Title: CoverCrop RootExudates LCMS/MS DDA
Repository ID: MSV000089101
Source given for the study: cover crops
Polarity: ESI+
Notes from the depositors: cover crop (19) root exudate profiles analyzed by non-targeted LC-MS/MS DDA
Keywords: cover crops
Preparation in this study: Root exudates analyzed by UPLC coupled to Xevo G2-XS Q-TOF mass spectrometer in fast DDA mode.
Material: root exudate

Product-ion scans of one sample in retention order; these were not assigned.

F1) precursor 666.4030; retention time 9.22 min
523.3793 | 1000; 649.5522 | 780; 437.2193 | 767; 176.1563 | 559; 289.1642 | 480; 653.8199 | 480; 319.2327 | 468; 607.3891 | 468; 404.2119 | 442; 638.8687 | 429; 207.0708 | 390; 305.1327 | 390; 649.3668 | 390; 233.1764 | 364; 494.3888 | 364; 537.3009 | 364; 647.3463 | 364; 251.1256 | 351

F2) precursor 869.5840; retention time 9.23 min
869.5869 | 1000; 515.2338 | 123; 633.3618 | 109; 580.3495 | 88; 830.3705 | 82; 745.2576 | 79; 123.0455 | 71; 404.2905 | 71; 628.3594 | 61; 852.5790 | 58; 853.9967 | 51; 499.7643 | 50; 357.1461 | 47; 621.2560 | 47; 477.0188 | 45; 741.0059 | 45; 751.4836 | 44; 507.2139 | 41

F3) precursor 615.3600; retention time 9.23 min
302.1187 | 1000; 468.3204 | 985; 509.2665 | 841; 375.2185 | 778; 371.2337 | 667; 203.1388 | 587; 521.6965 | 556; 535.1379 | 556; 258.9953 | 540; 421.2980 | 540; 450.3041 | 524; 456.3213 | 524; 183.0591 | 508; 249.1502 | 460; 413.2856 | 445; 569.2417 | 445; 576.3515 | 445; 159.1164 | 429

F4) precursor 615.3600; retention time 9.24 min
553.3409 | 1000; 572.3704 | 939; 133.0894 | 750; 345.1768 | 651; 353.2195 | 651; 457.3013 | 651; 133.0826 | 613; 193.1367 | 560; 554.2673 | 530; 598.3826 | 530; 221.1590 | 500; 291.1659 | 500; 598.3431 | 500; 574.2559 | 485; 599.8653 | 469; 139.1504 | 454; 177.1696 | 454; 320.1643 | 424

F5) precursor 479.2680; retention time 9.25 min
351.1259 | 1000; 462.3090 | 234; 363.2759 | 231; 356.1317 | 196; 479.2642 | 178; 352.1289 | 155; 304.2070 | 147; 388.3423 | 135; 392.1624 | 132; 250.1474 | 130; 373.2311 | 130; 408.2159 | 127; 262.2238 | 117; 149.0783 | 104; 269.1020 | 96; 357.1433 | 96; 287.2345 | 94; 315.1260 | 91

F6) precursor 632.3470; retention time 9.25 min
592.4145 | 1000; 331.1928 | 454; 133.0908 | 429; 371.2074 | 370; 527.1961 | 336; 589.6377 | 328; 534.2559 | 286; 246.1341 | 277; 384.9061 | 277; 437.3111 | 277; 570.3415 | 277; 564.2766 | 269; 580.3502 | 269; 111.0812 | 244; 544.3135 | 235; 525.3407 | 219; 363.2261 | 210; 435.7176 | 210

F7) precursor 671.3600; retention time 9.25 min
671.3699 | 1000; 357.1450 | 588; 97.0741 | 173; 358.1514 | 173; 607.1572 | 163; 541.0771 | 145; 310.1737 | 138; 117.0924 | 125; 287.1426 | 125; 653.3652 | 125; 319.2215 | 115; 654.2719 | 112; 465.2314 | 110; 269.8043 | 94; 304.1018 | 84; 354.0061 | 84; 324.2687 | 76; 305.2548 | 74

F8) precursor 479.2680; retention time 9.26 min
351.1339 | 1000; 439.2364 | 194; 417.3461 | 156; 461.3400 | 128; 193.1606 | 113; 352.1370 | 111; 393.1578 | 100; 479.2659 | 97; 389.2999 | 94; 189.1296 | 93; 371.2231 | 89; 205.1267 | 87; 178.0991 | 81; 403.3164 | 80; 357.1686 | 78; 309.2385 | 68; 439.2130 | 68; 355.1160 | 63

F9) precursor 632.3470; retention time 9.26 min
516.3774 | 1000; 505.3315 | 834; 591.3623 | 591; 301.2169 | 576; 411.2156 | 530; 604.1774 | 515; 115.0762 | 500; 571.2434 | 500; 573.3494 | 485; 125.0990 | 455; 347.0037 | 455; 127.1137 | 439; 614.2098 | 424; 148.1035 | 409; 408.1873 | 409; 442.7036 | 409; 459.2760 | 409; 465.2572 | 409

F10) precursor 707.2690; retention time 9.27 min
707.2792 | 1000; 373.1212 | 942; 374.1251 | 220; 357.1456 | 214; 676.8542 | 109; 373.1447 | 107; 378.0967 | 105; 631.7916 | 94; 651.8175 | 94; 667.3563 | 92; 349.1731 | 74; 123.0879 | 72; 347.1776 | 72; 467.1630 | 72; 420.2392 | 70; 207.0767 | 65; 299.2154 | 65; 644.6519 | 65

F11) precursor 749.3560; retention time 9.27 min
415.2085 | 1000; 357.1484 | 143; 691.3074 | 92; 669.2903 | 76; 749.3527 | 66; 585.4214 | 58; 373.1356 | 56; 416.2175 | 56; 692.2888 | 52; 540.1451 | 47; 383.2104 | 43; 692.3170 | 40; 708.2797 | 39; 741.2855 | 36; 428.7245 | 36; 475.2631 | 35; 730.4774 | 31; 597.3574 | 30

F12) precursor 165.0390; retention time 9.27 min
115.0604 | 1000; 139.0566 | 752; 163.0498 | 702; 103.0534 | 618; 77.0482 | 485; 65.0393 | 468; 55.0567 | 401; 102.0445 | 368; 139.0481 | 334; 94.0629 | 301; 115.0535 | 301; 119.0838 | 301; 124.0814 | 301

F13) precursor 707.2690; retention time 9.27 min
707.2761 | 1000; 373.1246 | 809; 374.1266 | 270; 513.9260 | 135; 307.1701 | 133; 667.4099 | 105; 357.1476 | 80; 192.1462 | 72; 460.3186 | 62; 649.3696 | 62; 343.1642 | 60; 371.1968 | 60; 454.2835 | 56; 211.0963 | 53; 375.1368 | 53; 391.2408 | 53; 671.3118 | 52; 535.2236 | 51

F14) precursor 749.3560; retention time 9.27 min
415.2083 | 1000; 691.3132 | 142; 357.1548 | 103; 593.2770 | 84; 712.1404 | 79; 692.3177 | 73; 357.1389 | 73; 669.3177 | 71; 749.3536 | 71; 416.2064 | 43; 731.2956 | 40; 414.2643 | 39; 332.2194 | 37; 722.8290 | 36; 647.3511 | 31; 552.2952 | 30; 668.3396 | 29; 587.8897 | 27

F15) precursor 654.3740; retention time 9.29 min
654.3824 | 1000; 208.0794 | 71; 453.2093 | 57; 357.1530 | 50; 291.7149 | 49; 321.2393 | 48; 545.3065 | 48; 632.8937 | 48; 646.7552 | 45; 555.4550 | 36; 571.0515 | 36; 614.2658 | 36; 429.2535 | 35; 121.0663 | 33; 497.7137 | 33; 364.2503 | 31; 368.9375 | 31; 345.1364 | 30

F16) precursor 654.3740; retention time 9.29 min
654.3824 | 1000; 488.1998 | 116; 597.7217 | 104; 357.1540 | 93; 575.3826 | 73; 343.2229 | 61; 340.7585 | 60; 500.2025 | 60; 614.3179 | 56; 117.0945 | 49; 303.2373 | 47; 472.3378 | 47; 419.2090 | 43; 387.2065 | 41; 636.3224 | 39; 637.3711 | 38; 209.1178 | 36; 338.2504 | 36

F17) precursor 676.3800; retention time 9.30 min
676.3879 | 1000; 629.3073 | 296; 182.0989 | 234; 295.1766 | 174; 358.2064 | 174; 658.4531 | 174; 660.8008 | 171; 177.1152 | 158; 627.2460 | 151; 467.2424 | 142; 573.2108 | 135; 309.1964 | 122; 636.3769 | 119; 194.1331 | 112; 234.1583 | 112; 642.4315 | 112; 537.8115 | 109; 357.1572 | 102

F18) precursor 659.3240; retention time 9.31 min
561.3137 | 1000; 619.3253 | 877; 364.1868 | 670; 133.0850 | 526; 249.1635 | 505; 331.2314 | 505; 357.1635 | 505; 568.2288 | 505; 577.3257 | 464; 470.2358 | 423; 468.2683 | 402; 643.4704 | 402; 542.1679 | 392; 179.1386 | 382; 629.2278 | 371; 615.2684 | 361; 355.1581 | 340; 187.1202 | 320

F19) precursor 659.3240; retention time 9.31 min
309.1813 | 1000; 187.0596 | 967; 221.0839 | 738; 530.2982 | 688; 543.3160 | 671; 422.2990 | 656; 163.0825 | 639; 189.0922 | 590; 441.2329 | 574; 191.0201 | 557; 207.0664 | 541; 391.2046 | 541; 229.2146 | 525; 572.1544 | 508; 272.1696 | 492; 462.3811 | 492; 484.2729 | 492; 646.7692 | 492

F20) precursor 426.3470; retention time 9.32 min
323.3146 | 1000; 322.3152 | 170; 324.3202 | 148; 238.1115 | 117; 138.1424 | 82; 322.2985 | 69; 114.0919 | 66; 110.0353 | 65; 386.2403 | 62; 95.0841 | 60; 257.1180 | 56; 323.2936 | 52; 303.1604 | 49; 109.1124 | 48; 204.0918 | 47; 252.1710 | 47; 220.8839 | 45; 160.1198 | 42

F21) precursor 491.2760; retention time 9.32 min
410.1308 | 1000; 369.1057 | 247; 232.0805 | 76; 410.1609 | 65; 368.1098 | 59; 369.1208 | 54; 411.1336 | 47; 457.8968 | 42; 409.1560 | 36; 233.0944 | 35; 306.2205 | 34; 246.0868 | 34; 191.0407 | 28; 403.2509 | 27; 367.0873 | 24; 473.3231 | 23; 351.1327 | 22; 428.1397 | 22

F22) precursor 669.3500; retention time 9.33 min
357.1561 | 1000; 357.1410 | 811; 630.4116 | 342; 367.2156 | 336; 277.1567 | 313; 505.2272 | 262; 438.6792 | 205; 127.0773 | 199; 253.1628 | 194; 324.0852 | 194; 579.4451 | 194; 339.1543 | 188; 389.1262 | 182; 402.1198 | 182; 264.1689 | 171; 364.1216 | 171; 630.3511 | 171; 345.1658 | 165

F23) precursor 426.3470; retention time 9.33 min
323.3157 | 1000; 322.3126 | 253; 324.3166 | 91; 322.3280 | 56; 309.1386 | 52; 324.3322 | 50; 110.0378 | 42; 241.2090 | 39; 373.2730 | 34; 371.1474 | 33; 137.1396 | 28; 211.1278 | 28; 311.1449 | 27; 257.1182 | 27; 386.2379 | 25; 413.1650 | 25; 228.2013 | 24; 107.0880 | 23

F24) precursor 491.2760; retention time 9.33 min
410.1321 | 1000; 369.1086 | 248; 409.1382 | 92; 369.0920 | 64; 428.1424 | 49; 409.1222 | 47; 451.2472 | 45; 411.1387 | 40; 246.0995 | 31; 429.3361 | 30; 247.1022 | 29; 325.0451 | 28; 294.2421 | 28; 447.3048 | 28; 358.1649 | 27; 245.0786 | 27; 204.0781 | 24; 59.0542 | 24

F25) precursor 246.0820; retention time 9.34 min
187.0999 | 1000; 186.0964 | 712; 186.0868 | 355; 232.1156 | 207; 145.0609 | 170; 144.0846 | 145; 115.0534 | 142; 188.1034 | 129; 145.0691 | 127; 124.0864 | 95; 158.0971 | 73; 115.0590 | 65; 117.0751 | 57; 232.0914 | 56; 143.0691 | 53; 202.0485 | 53; 205.0945 | 53; 88.0259 | 50

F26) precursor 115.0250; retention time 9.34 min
89.0400 | 1000; 73.0101 | 300; 89.0331 | 222; 63.0240 | 145; 61.0067 | 130; 75.0112 | 100; 90.0402 | 100

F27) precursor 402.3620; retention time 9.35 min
340.3587 | 1000; 341.3569 | 584; 279.1015 | 339; 386.3185 | 300; 361.1260 | 283; 279.0280 | 244; 157.0060 | 239; 384.2604 | 239; 243.1067 | 206; 269.1564 | 206; 277.1541 | 206; 354.8855 | 194; 258.2417 | 189; 361.1849 | 189; 144.0453 | 178; 177.0241 | 178; 362.1826 | 178; 105.0366 | 167

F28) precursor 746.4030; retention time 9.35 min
235.1679 | 1000; 413.2212 | 864; 664.3051 | 853; 584.3537 | 716; 388.0847 | 629; 705.3138 | 581; 635.4235 | 580; 690.3690 | 580; 357.1497 | 555; 117.0936 | 494; 199.1279 | 432; 699.2983 | 432; 711.3901 | 419; 514.2497 | 407; 262.9196 | 395; 688.3606 | 358; 375.2321 | 321; 599.2775 | 321

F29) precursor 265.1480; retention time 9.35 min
236.1420 | 1000; 149.0250 | 867; 250.0841 | 621; 183.0396 | 420; 223.1386 | 407; 159.0356 | 380; 193.0988 | 320; 260.1667 | 300; 224.0513 | 293; 207.0419 | 280; 236.0644 | 267; 248.2171 | 253; 145.1033 | 247; 136.0889 | 227; 121.0325 | 213; 84.9664 | 207; 234.2204 | 200; 221.1276 | 193

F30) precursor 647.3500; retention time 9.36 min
463.2913 | 1000; 139.0436 | 981; 587.3713 | 942; 630.3527 | 788; 390.3403 | 769; 606.9460 | 731; 307.1461 | 712; 215.1217 | 654; 554.6235 | 654; 237.1279 | 635; 457.2796 | 635; 553.3164 | 635; 235.1265 | 596; 543.7546 | 596; 619.2961 | 596; 596.9401 | 538; 288.9190 | 519; 400.1336 | 519

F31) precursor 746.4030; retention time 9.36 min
746.4113 | 1000; 357.1487 | 227; 705.3365 | 213; 705.3096 | 178; 207.0575 | 168; 384.1600 | 162; 350.1644 | 149; 449.3551 | 146; 707.2904 | 146; 131.0790 | 143; 728.4483 | 143; 105.0767 | 121; 257.1530 | 118; 449.2659 | 118; 298.1738 | 115; 408.2023 | 115; 391.1953 | 112; 495.7254 | 109

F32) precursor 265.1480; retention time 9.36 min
149.0242 | 1000; 135.1214 | 627; 165.0304 | 627; 191.0734 | 613; 237.1496 | 600; 229.0988 | 587; 181.0236 | 574; 134.9258 | 547; 233.1268 | 533; 236.0607 | 520; 121.0770 | 467; 123.0815 | 467; 250.0645 | 467; 236.1421 | 434; 192.1189 | 413; 82.0328 | 387; 117.0741 | 387; 222.0435 | 387

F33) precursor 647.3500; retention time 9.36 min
412.2171 | 1000; 537.0308 | 671; 314.2377 | 627; 377.2366 | 627; 428.2796 | 582; 521.3157 | 567; 574.6905 | 522; 449.2607 | 492; 579.3312 | 477; 297.0699 | 463; 551.2665 | 463; 399.2018 | 448; 629.4014 | 448; 485.3052 | 433; 589.3929 | 418; 611.3527 | 418; 109.0721 | 403; 394.1413 | 403

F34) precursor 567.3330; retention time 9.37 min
315.1459 | 1000; 311.1773 | 776; 467.1812 | 643; 445.2272 | 469; 517.8078 | 398; 477.3228 | 378; 501.7219 | 367; 93.0696 | 337; 277.0743 | 337; 549.2617 | 337; 201.1674 | 316; 220.1609 | 316; 504.2666 | 306; 550.3103 | 299; 417.2531 | 296; 457.7920 | 296; 293.2405 | 286; 294.9786 | 286

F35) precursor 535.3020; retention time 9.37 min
535.3035 | 1000; 358.1440 | 215; 193.1513 | 211; 409.2341 | 211; 293.0807 | 185; 438.2467 | 181; 121.1106 | 176; 133.0864 | 176; 415.3281 | 168; 357.1624 | 159; 288.1442 | 151; 319.2057 | 151; 415.7950 | 151; 315.2041 | 142; 440.2423 | 142; 241.1457 | 133; 473.3002 | 133; 309.1687 | 125

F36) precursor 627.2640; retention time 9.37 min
552.1190 | 1000; 263.1393 | 946; 357.1331 | 866; 562.3265 | 822; 221.1503 | 808; 357.1591 | 808; 435.0987 | 576; 317.1361 | 562; 570.2285 | 562; 266.1115 | 548; 346.1656 | 548; 365.1739 | 521; 339.1839 | 480; 372.1770 | 452; 187.0598 | 411; 598.1854 | 411; 395.0824 | 397; 331.1552 | 384

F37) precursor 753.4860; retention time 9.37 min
753.4861 | 1000; 619.4094 | 105; 163.0793 | 103; 671.3233 | 99; 672.3058 | 91; 357.1572 | 84; 675.5074 | 74; 725.1217 | 74; 677.3746 | 72; 496.2206 | 70; 400.0894 | 68; 407.2639 | 66; 737.3533 | 66; 356.1801 | 64; 646.1971 | 62; 266.1150 | 60; 485.7053 | 60; 486.1523 | 60

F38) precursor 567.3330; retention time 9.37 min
498.5387 | 1000; 379.2776 | 557; 467.1890 | 557; 199.1704 | 466; 270.3200 | 466; 549.2581 | 466; 477.3445 | 454; 401.3138 | 386; 121.0722 | 375; 194.1299 | 364; 434.2701 | 364; 270.0822 | 352; 357.1516 | 352; 263.2480 | 341; 476.7926 | 341; 95.0887 | 318; 132.0387 | 318; 217.1233 | 318

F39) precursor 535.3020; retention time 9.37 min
513.2694 | 1000; 223.1508 | 754; 441.9877 | 658; 501.2583 | 658; 326.9901 | 616; 387.0668 | 548; 489.1762 | 548; 474.2665 | 534; 111.0431 | 466; 495.1349 | 452; 411.2068 | 438; 435.2873 | 438; 450.2426 | 425; 307.2066 | 411; 518.3176 | 411; 476.3627 | 397; 320.3122 | 384; 357.1407 | 384

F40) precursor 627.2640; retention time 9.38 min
424.7716 | 1000; 357.1473 | 989; 223.1035 | 877; 464.6834 | 772; 584.2912 | 754; 231.1351 | 737; 355.0808 | 719; 424.2863 | 719; 309.1795 | 702; 270.3159 | 614; 491.2577 | 614; 529.3942 | 614; 467.2784 | 597; 382.1870 | 579; 348.1547 | 544; 97.1020 | 526; 549.1836 | 526; 605.9282 | 526

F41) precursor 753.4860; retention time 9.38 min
753.4969 | 1000; 442.1985 | 90; 671.2963 | 77; 683.2385 | 75; 464.3167 | 72; 285.1415 | 61; 514.6714 | 59; 231.1417 | 58; 671.3255 | 52; 535.3134 | 51; 390.1583 | 47; 709.3759 | 44; 373.2155 | 42; 398.1888 | 40; 490.1331 | 39; 489.2243 | 38; 554.2067 | 38; 713.3369 | 38

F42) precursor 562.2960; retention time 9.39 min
232.1347 | 1000; 431.2797 | 963; 393.1573 | 796; 290.1922 | 759; 227.0920 | 704; 500.3546 | 704; 545.2980 | 704; 289.1197 | 685; 429.1078 | 611; 443.0645 | 592; 112.1124 | 574; 480.2293 | 574; 163.1166 | 556; 236.1990 | 556; 73.0294 | 519; 522.1509 | 500; 361.2683 | 481; 505.3641 | 481

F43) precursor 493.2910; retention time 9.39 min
371.1022 | 1000; 412.1260 | 516; 351.3292 | 241; 412.1430 | 203; 411.1306 | 189; 342.1501 | 177; 453.1166 | 171; 461.2970 | 163; 351.1315 | 157; 411.1698 | 157; 478.3003 | 151; 411.1439 | 148; 432.2295 | 148; 333.2090 | 145; 188.1562 | 137; 133.0965 | 122; 112.1194 | 116; 404.3339 | 113

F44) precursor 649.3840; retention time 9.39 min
327.1801 | 1000; 451.2365 | 557; 603.3273 | 506; 545.3597 | 481; 330.1435 | 418; 367.2209 | 392; 448.1943 | 380; 89.0653 | 367; 373.0794 | 354; 408.3183 | 354; 457.2407 | 354; 567.1386 | 354; 608.4174 | 354; 320.1606 | 342; 324.1498 | 342; 549.0981 | 342; 246.1567 | 329; 353.2136 | 329

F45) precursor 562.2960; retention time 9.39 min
321.2200 | 1000; 342.2301 | 886; 475.5480 | 696; 318.2993 | 620; 145.1108 | 569; 280.1152 | 557; 503.3578 | 557; 499.1006 | 519; 525.3087 | 468; 389.2394 | 417; 526.7697 | 417; 122.0698 | 405; 501.3470 | 392; 531.6315 | 392; 188.1069 | 380; 227.0887 | 380; 361.2130 | 367; 291.0945 | 354

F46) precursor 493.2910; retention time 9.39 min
412.1313 | 1000; 493.2948 | 707; 107.0911 | 407; 371.1010 | 407; 234.0784 | 322; 100.1184 | 284; 219.0837 | 274; 266.1389 | 200; 411.1378 | 193; 337.0724 | 189; 370.1171 | 186; 220.0589 | 172; 313.0260 | 165; 452.2778 | 165; 412.0988 | 161; 452.2223 | 161; 369.0907 | 151; 351.1232 | 137

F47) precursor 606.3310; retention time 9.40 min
451.2323 | 1000; 419.2025 | 752; 465.2518 | 415; 391.2032 | 286; 452.2274 | 284; 359.1794 | 279; 483.2703 | 245; 387.1901 | 233; 606.3248 | 230; 391.2196 | 221; 387.1658 | 177; 484.2622 | 177; 341.1934 | 163; 374.2160 | 161; 557.3021 | 159; 359.1939 | 154; 423.2525 | 154; 420.2161 | 148

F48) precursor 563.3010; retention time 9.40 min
335.2022 | 1000; 172.1172 | 823; 447.2170 | 558; 486.3721 | 460; 358.7470 | 389; 202.0905 | 354; 183.0598 | 328; 191.1157 | 328; 518.2817 | 319; 193.2060 | 301; 436.4009 | 292; 461.2937 | 283; 463.2882 | 283; 144.0892 | 274; 365.2046 | 274; 516.3113 | 274; 547.1953 | 274; 273.0556 | 265

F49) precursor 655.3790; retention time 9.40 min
382.2533 | 1000; 615.3889 | 977; 195.0718 | 911; 637.3228 | 911; 249.1264 | 867; 611.4051 | 800; 554.2125 | 778; 205.0929 | 733; 542.3076 | 733; 234.1537 | 622; 274.1381 | 622; 509.8315 | 622; 295.2345 | 600; 485.2659 | 600; 615.2045 | 600; 256.1392 | 578; 386.2240 | 578; 539.2570 | 578

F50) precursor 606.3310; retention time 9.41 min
419.2104 | 1000; 451.2333 | 968; 452.2378 | 445; 391.2129 | 422; 483.2618 | 290; 433.2197 | 279; 502.3858 | 204; 423.2463 | 194; 431.2509 | 158; 331.1971 | 155; 359.1832 | 155; 423.2333 | 150; 465.2528 | 149; 420.2137 | 146; 359.2050 | 141; 298.8836 | 132; 589.3357 | 128; 606.3240 | 126

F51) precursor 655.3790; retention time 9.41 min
172.1137 | 1000; 395.2431 | 754; 639.8825 | 548; 611.3174 | 534; 443.2482 | 521; 615.3144 | 452; 387.2357 | 438; 615.2111 | 398; 626.2916 | 398; 173.0677 | 384; 305.0945 | 356; 399.1653 | 356; 626.3621 | 356; 307.0146 | 343; 358.2031 | 343; 385.1919 | 343; 592.3407 | 343; 636.6605 | 343

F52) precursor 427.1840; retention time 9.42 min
387.1514 | 1000; 387.2349 | 982; 208.1803 | 914; 219.0808 | 880; 301.1544 | 711; 200.1111 | 677; 175.0816 | 576; 381.2196 | 576; 346.2559 | 559; 181.0907 | 508; 305.2445 | 508; 287.1322 | 491; 420.0093 | 491; 172.0699 | 474; 249.1596 | 474; 237.1000 | 457; 367.2221 | 457; 386.1707 | 457

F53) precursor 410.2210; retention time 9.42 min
251.1431 | 1000; 279.1364 | 683; 269.1592 | 473; 131.0884 | 359; 182.1284 | 201; 255.1487 | 194; 265.1616 | 170; 195.1173 | 153; 329.2998 | 124; 97.0662 | 121; 239.1557 | 119; 241.1656 | 114; 297.1475 | 109; 269.1464 | 104; 138.1055 | 99; 223.1463 | 99; 139.1189 | 90; 213.1781 | 82

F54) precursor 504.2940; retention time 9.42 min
446.3225 | 1000; 409.2928 | 955; 424.1499 | 577; 107.0350 | 414; 447.1972 | 396; 178.0578 | 378; 144.1196 | 342; 266.1494 | 324; 155.1175 | 315; 422.7722 | 315; 482.1778 | 315; 405.2556 | 306; 303.1292 | 270; 255.1367 | 261; 343.2266 | 261; 123.0681 | 252; 257.0852 | 243; 381.8159 | 234

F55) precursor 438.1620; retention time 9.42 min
357.1494 | 1000; 394.2024 | 526; 224.9493 | 101; 410.2076 | 71; 397.2363 | 46; 395.1962 | 39; 375.1629 | 38; 356.2933 | 38; 323.1207 | 36; 224.9379 | 35; 123.0815 | 33; 314.2196 | 32; 420.3591 | 30; 227.1632 | 26; 392.2252 | 26; 100.1114 | 25; 145.1011 | 24; 382.1563 | 24

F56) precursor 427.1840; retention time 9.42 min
210.0951 | 1000; 150.1385 | 961; 387.1243 | 843; 386.1962 | 804; 331.1079 | 784; 187.0835 | 667; 346.2585 | 647; 185.1287 | 608; 320.6521 | 608; 182.0461 | 588; 228.1523 | 588; 155.0645 | 549; 258.8174 | 549; 263.1262 | 549; 171.1144 | 529; 232.1765 | 529; 200.0708 | 510; 363.2520 | 510

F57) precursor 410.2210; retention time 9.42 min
251.1459 | 1000; 279.1391 | 478; 269.1533 | 393; 315.6789 | 166; 223.1283 | 116; 252.1591 | 104; 369.2094 | 96; 213.1319 | 94; 265.1216 | 89; 265.1364 | 89; 179.0903 | 87; 81.0762 | 79; 183.0499 | 79; 223.1138 | 77; 131.0844 | 75; 301.1898 | 75; 242.1225 | 73; 167.0135 | 71

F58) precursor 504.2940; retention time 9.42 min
155.1120 | 1000; 175.1046 | 952; 355.2103 | 823; 149.0239 | 790; 357.2396 | 790; 191.0704 | 694; 209.1179 | 661; 279.1837 | 645; 390.2873 | 645; 317.1742 | 629; 277.1859 | 548; 207.0708 | 532; 342.2029 | 532; 279.1960 | 500; 234.1848 | 484; 288.2363 | 484; 343.2650 | 484; 235.1215 | 468

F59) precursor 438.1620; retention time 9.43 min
357.1505 | 1000; 394.1981 | 341; 410.2055 | 107; 395.2557 | 79; 395.2078 | 68; 224.9538 | 57; 351.0689 | 49; 397.2116 | 45; 199.0607 | 41; 383.1893 | 38; 95.0894 | 34; 234.1192 | 34; 351.1306 | 34; 224.9452 | 34; 305.2361 | 33; 112.1229 | 32; 366.3166 | 30; 393.2438 | 28

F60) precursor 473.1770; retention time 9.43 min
351.1297 | 1000; 306.1887 | 85; 369.1418 | 52; 359.2727 | 51; 214.0813 | 44; 356.7167 | 43; 393.2356 | 43; 329.2099 | 41; 412.2753 | 40; 144.0757 | 38; 434.2609 | 37; 187.9272 | 36; 237.1764 | 36; 410.2624 | 35; 431.2458 | 35; 455.3159 | 35; 391.2164 | 34; 254.1392 | 30
